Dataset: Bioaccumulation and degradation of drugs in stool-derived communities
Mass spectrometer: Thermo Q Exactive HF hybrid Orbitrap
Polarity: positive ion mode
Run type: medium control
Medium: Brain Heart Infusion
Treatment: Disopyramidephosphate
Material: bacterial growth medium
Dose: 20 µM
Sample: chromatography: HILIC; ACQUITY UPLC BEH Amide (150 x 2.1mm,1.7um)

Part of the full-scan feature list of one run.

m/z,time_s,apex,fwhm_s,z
130.086,190,1.3e6,18,-
308.218,190,3.9e5,10,-
260.805,190,5.3e5,4,3
90.055,192,3.9e6,5,-
258.110,192,7.2e5,11,1
118.065,194,2.1e6,5,-
72.081,195,2.3e6,7,-
129.139,195,4.6e5,14,-
203.223,196,5.4e5,11,-
118.065,198,2.1e6,5,-
74.097,198,1.8e6,3,-
86.060,198,1.0e6,7,-
167.013,198,8.4e5,15,-
125.986,199,9.7e5,15,1
113.964,199,3.9e5,32,-
61.040,199,8.1e5,11,-
60.045,200,1.3e6,8,-
72.081,200,2.2e6,6,-
426.223,200,5.3e5,8,2
90.055,201,4.0e6,13,-
60.045,201,1.3e6,5,-
126.055,201,4.5e5,35,-
242.983,201,3.3e5,23,-
95.049,202,6.9e5,23,1
159.969,202,4.9e5,31,-
144.066,202,4.1e5,29,-
100.076,203,1.2e6,3,-
81.017,203,8.3e5,23,-
74.097,204,2.0e6,7,-
141.959,204,1.3e6,34,-
61.040,204,1.1e6,10,-
100.076,204,1.2e6,4,-
215.016,204,4.1e5,15,-
107.071,205,1.0e6,23,-
86.060,206,1.0e6,4,-
182.985,206,2.7e6,41,-
60.045,206,1.2e6,4,-
90.055,207,3.8e6,2,-
90.055,209,3.9e6,4,-
104.071,209,1.3e6,5,-
86.061,209,1.0e6,3,-
114.092,210,1.3e6,28,-
60.045,210,1.4e6,3,-
100.076,210,1.3e6,8,-
61.040,211,1.2e6,6,-
104.071,212,1.2e6,17,-
90.055,213,3.5e6,3,-
118.065,213,2.2e6,4,-
107.071,214,1.0e6,9,-
60.045,215,1.4e6,4,-
90.055,217,3.9e6,3,-
72.081,217,2.2e6,5,-
537.536,217,4.0e5,8,1
86.097,217,4.5e6,3,-
118.065,218,2.1e6,3,-
72.081,218,1.9e6,5,-
102.128,220,1.1e6,21,-
118.065,221,2.0e6,6,-
60.045,223,1.8e6,2,-
124.087,223,9.8e5,21,-
107.071,224,9.3e5,3,-
102.128,225,1.2e6,5,-
88.112,225,7.0e5,37,-
125.071,225,7.2e5,30,-
86.097,226,4.0e6,3,-
